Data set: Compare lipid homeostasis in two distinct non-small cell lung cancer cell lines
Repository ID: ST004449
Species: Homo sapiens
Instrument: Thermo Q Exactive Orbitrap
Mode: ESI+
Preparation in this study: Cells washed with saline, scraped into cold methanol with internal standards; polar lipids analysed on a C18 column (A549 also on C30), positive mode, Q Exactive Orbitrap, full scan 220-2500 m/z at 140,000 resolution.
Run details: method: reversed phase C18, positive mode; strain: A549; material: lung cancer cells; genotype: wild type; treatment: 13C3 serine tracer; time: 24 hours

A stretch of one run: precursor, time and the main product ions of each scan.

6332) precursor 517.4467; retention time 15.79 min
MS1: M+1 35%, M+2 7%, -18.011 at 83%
121.1426 | 0.736; 127.0783 | 0.804; 137.0569 | 0.705; 272.8119 | 1.000; 399.8316 | 0.814

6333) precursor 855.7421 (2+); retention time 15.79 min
74.4765 | 0.279; 81.0697 | 0.374; 95.0855 | 0.320; 108.4433 | 0.311; 109.1008 | 0.407; 135.6283 | 0.320; 140.5834 | 0.325; 174.2084 | 0.399; 214.9100 | 0.335; 224.7049 | 0.314; 256.4835 | 0.369; 355.8829 | 0.341; 359.0228 | 0.313; 698.0754 | 0.485; 855.7338 | 1.000

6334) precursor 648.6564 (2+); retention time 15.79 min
253.2713 | 0.049; 265.2719 | 0.054; 266.2749 | 1.000; 280.2892 | 0.156; 284.2850 | 0.100

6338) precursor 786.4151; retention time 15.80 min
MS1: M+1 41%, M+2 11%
56.9894 | 0.178; 100.0263 | 0.203; 184.0738 | 1.000; 404.8546 | 0.244; 422.8951 | 0.213; 429.4933 | 0.218; 505.6597 | 0.240

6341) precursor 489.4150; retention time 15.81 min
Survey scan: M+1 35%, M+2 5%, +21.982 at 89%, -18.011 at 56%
123.0411 | 1.000; 173.2019 | 0.738; 262.7850 | 0.854; 272.8575 | 0.770; 371.1604 | 0.898; 415.7034 | 0.829

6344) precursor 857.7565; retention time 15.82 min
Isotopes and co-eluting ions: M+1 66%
67.0541 | 0.719; 82.1013 | 0.795; 109.1011 | 0.785; 184.0722 | 0.828; 243.7207 | 0.725; 256.8636 | 0.732; 330.2738 | 1.000; 356.1759 | 0.711; 421.4877 | 0.789; 680.6641 | 0.916

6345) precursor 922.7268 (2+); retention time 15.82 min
86.0963 | 0.085; 184.0732 | 1.000; 225.0424 | 0.046

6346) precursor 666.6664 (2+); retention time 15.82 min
100.1117 | 0.077; 141.5881 | 0.043; 253.2712 | 0.138; 260.2614 | 0.047; 265.2716 | 0.057; 266.2745 | 1.000; 266.3011 | 0.082; 280.2897 | 0.062; 284.2845 | 0.202; 355.2156 | 0.044; 355.2809 | 0.052; 381.3803 | 0.082; 383.8875 | 0.044; 384.4022 | 0.079; 385.3210 | 0.051; 648.6436 | 0.077

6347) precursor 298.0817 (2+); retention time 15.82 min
282.0506 | 0.096; 284.0304 | 0.205; 300.0615 | 1.000

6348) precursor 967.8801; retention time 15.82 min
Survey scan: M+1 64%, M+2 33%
88.9509 | 0.262; 96.1165 | 0.219; 105.0698 | 0.360; 143.9406 | 0.317; 173.0399 | 0.274; 271.1051 | 0.234; 341.0504 | 0.295; 355.2962 | 0.270; 384.3249 | 1.000; 386.3430 | 0.510; 401.3510 | 0.446; 447.2902 | 0.280; 859.2700 | 0.313

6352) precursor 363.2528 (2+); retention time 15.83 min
57.0700 | 0.871; 149.0231 | 1.000

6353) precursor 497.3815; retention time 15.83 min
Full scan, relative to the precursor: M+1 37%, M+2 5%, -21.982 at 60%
51.0112 | 0.296; 63.0772 | 0.301; 177.0881 | 0.367; 497.3802 | 1.000

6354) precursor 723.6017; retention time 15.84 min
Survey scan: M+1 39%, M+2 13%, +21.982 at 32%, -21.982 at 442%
60.0557 | 0.097; 91.9977 | 0.144; 167.9487 | 0.074; 294.0088 | 0.083; 356.2333 | 0.084; 723.5997 | 1.000

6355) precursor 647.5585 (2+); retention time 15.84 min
50.5712 | 0.073; 51.3303 | 0.113; 56.0116 | 0.078; 59.3527 | 0.085; 62.2320 | 0.098; 72.2681 | 0.094; 94.0282 | 0.102; 99.4969 | 0.105; 121.1612 | 0.097; 130.7183 | 0.100; 152.4982 | 0.120; 172.8220 | 0.093; 252.2679 | 0.133; 264.2675 | 0.551; 265.2717 | 1.000; 283.2820 | 0.120; 535.3093 | 0.100; 647.5569 | 0.585

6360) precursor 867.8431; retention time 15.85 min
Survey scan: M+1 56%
83.0535 | 0.437; 83.0852 | 0.701; 120.9460 | 0.511; 153.0184 | 0.502; 155.0730 | 0.490; 425.7858 | 0.546; 480.2076 | 0.626; 568.5605 | 1.000; 584.5444 | 0.686; 718.1196 | 0.792; 726.0393 | 0.603

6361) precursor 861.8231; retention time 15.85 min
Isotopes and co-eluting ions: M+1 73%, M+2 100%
81.0699 | 0.590; 85.1011 | 0.453; 91.9987 | 0.742; 95.0858 | 0.443; 124.1367 | 0.449; 184.0733 | 1.000; 197.9729 | 0.470; 271.9235 | 0.569; 272.8282 | 0.485; 408.7838 | 0.546; 483.4097 | 0.621; 562.5366 | 0.763; 588.5544 | 0.860; 793.3975 | 0.508

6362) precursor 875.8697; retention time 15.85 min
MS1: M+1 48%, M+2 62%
102.9557 | 0.462; 160.9485 | 0.461; 184.0734 | 1.000; 444.8811 | 0.628; 584.6404 | 0.484; 724.6797 | 0.541; 764.1757 | 0.502

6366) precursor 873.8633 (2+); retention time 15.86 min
63.2076 | 0.041; 81.0697 | 0.064; 86.0964 | 0.105; 91.9921 | 0.054; 98.0954 | 0.049; 144.1771 | 0.050; 149.1974 | 0.041; 160.8333 | 0.053; 164.8582 | 0.046; 184.0732 | 1.000; 185.0763 | 0.148; 300.5464 | 0.047; 319.7189 | 0.046; 411.5243 | 0.046; 427.1396 | 0.046; 448.8617 | 0.055; 499.0135 | 0.044; 588.5575 | 0.056; 695.9926 | 0.063; 797.8641 | 0.052

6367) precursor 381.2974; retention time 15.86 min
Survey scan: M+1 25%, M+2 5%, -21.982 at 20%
144.1700 | 0.856; 152.1798 | 0.722; 212.8471 | 0.745; 214.9853 | 1.000; 320.9380 | 0.718

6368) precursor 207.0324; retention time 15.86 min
60.0557 | 0.890; 81.0694 | 0.294; 91.1109 | 0.314; 95.0853 | 0.566; 99.8918 | 0.315; 108.0297 | 0.286; 109.1011 | 0.339; 113.9344 | 0.362; 161.1326 | 0.429; 207.0322 | 1.000

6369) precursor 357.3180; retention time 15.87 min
61.0104 | 0.053; 75.0258 | 0.050; 77.0051 | 0.166; 79.0210 | 0.043; 95.0157 | 1.000; 105.0365 | 0.091

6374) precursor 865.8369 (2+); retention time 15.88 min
60.3756 | 0.458; 74.3257 | 0.490; 79.1018 | 0.479; 83.0855 | 0.501; 88.7661 | 0.546; 96.6235 | 0.451; 135.1154 | 0.623; 144.2057 | 0.527; 212.0974 | 0.594; 214.9198 | 0.582; 225.3676 | 0.633; 253.7186 | 0.569; 263.9232 | 0.545; 267.9818 | 0.599; 299.0786 | 0.519; 311.0443 | 0.699; 408.1342 | 0.624; 460.3700 | 0.629; 557.2696 | 0.651; 565.7120 | 0.649; 566.5482 | 1.000; 801.8542 | 0.626

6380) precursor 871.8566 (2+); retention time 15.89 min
60.3431 | 0.424; 69.0697 | 0.518; 75.7828 | 0.484; 77.3453 | 0.472; 83.0854 | 0.510; 85.6453 | 0.372; 89.8535 | 0.473; 91.9912 | 0.796; 97.9375 | 0.375; 102.1078 | 0.411; 105.9260 | 0.398; 119.9655 | 0.417; 120.8377 | 0.459; 121.1103 | 0.465; 184.0735 | 0.732; 288.8103 | 0.464; 310.5017 | 0.454; 355.5921 | 0.554; 588.5507 | 0.784; 590.5584 | 1.000; 655.9659 | 0.572; 668.9606 | 0.492

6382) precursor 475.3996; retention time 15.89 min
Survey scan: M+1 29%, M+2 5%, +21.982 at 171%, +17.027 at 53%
60.9953 | 0.350; 64.9774 | 0.496; 89.1170 | 0.365; 123.0425 | 0.331; 155.0189 | 0.364; 171.0143 | 1.000; 201.1176 | 0.365; 271.8638 | 0.325; 280.9207 | 0.368; 357.1454 | 0.363; 391.3072 | 0.435

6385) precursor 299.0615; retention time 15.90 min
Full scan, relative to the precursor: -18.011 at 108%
62.9819 | 0.057; 73.0467 | 0.112; 82.9448 | 0.054; 91.0575 | 0.123; 135.0021 | 0.090; 180.2265 | 0.056; 227.0409 | 0.076; 265.7072 | 0.072; 267.0158 | 0.077; 268.9958 | 0.161; 281.0583 | 0.068; 283.0475 | 0.472; 285.0274 | 1.000; 299.0626 | 0.265

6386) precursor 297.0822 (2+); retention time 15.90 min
281.0503 | 0.109; 283.0298 | 0.181; 299.0610 | 1.000

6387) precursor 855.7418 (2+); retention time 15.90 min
68.1440 | 0.459; 71.0854 | 0.446; 83.0854 | 0.419; 88.8466 | 0.302; 90.7926 | 0.313; 95.0855 | 0.593; 101.2749 | 0.321; 103.3363 | 0.351; 109.1001 | 0.343; 134.7625 | 0.340; 173.9824 | 0.297; 554.5075 | 0.458; 582.5353 | 0.720; 855.7344 | 1.000

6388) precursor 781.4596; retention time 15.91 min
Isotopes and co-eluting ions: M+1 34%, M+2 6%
57.0699 | 0.672; 95.0851 | 0.771; 121.1002 | 0.725; 126.9408 | 0.669; 165.2083 | 0.718; 355.1915 | 1.000; 365.7551 | 0.776; 448.4772 | 0.903; 769.5345 | 0.885

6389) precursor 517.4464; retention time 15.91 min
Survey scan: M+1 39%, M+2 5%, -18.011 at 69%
77.5163 | 0.597; 80.5485 | 0.553; 81.6619 | 0.699; 97.5215 | 0.526; 124.3604 | 0.638; 155.0012 | 0.597; 189.4833 | 0.753; 284.7517 | 0.673; 483.6113 | 1.000

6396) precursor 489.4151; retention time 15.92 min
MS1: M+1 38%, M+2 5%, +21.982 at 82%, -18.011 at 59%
64.9105 | 0.764; 86.0995 | 0.777; 343.1676 | 0.969; 376.8970 | 1.000
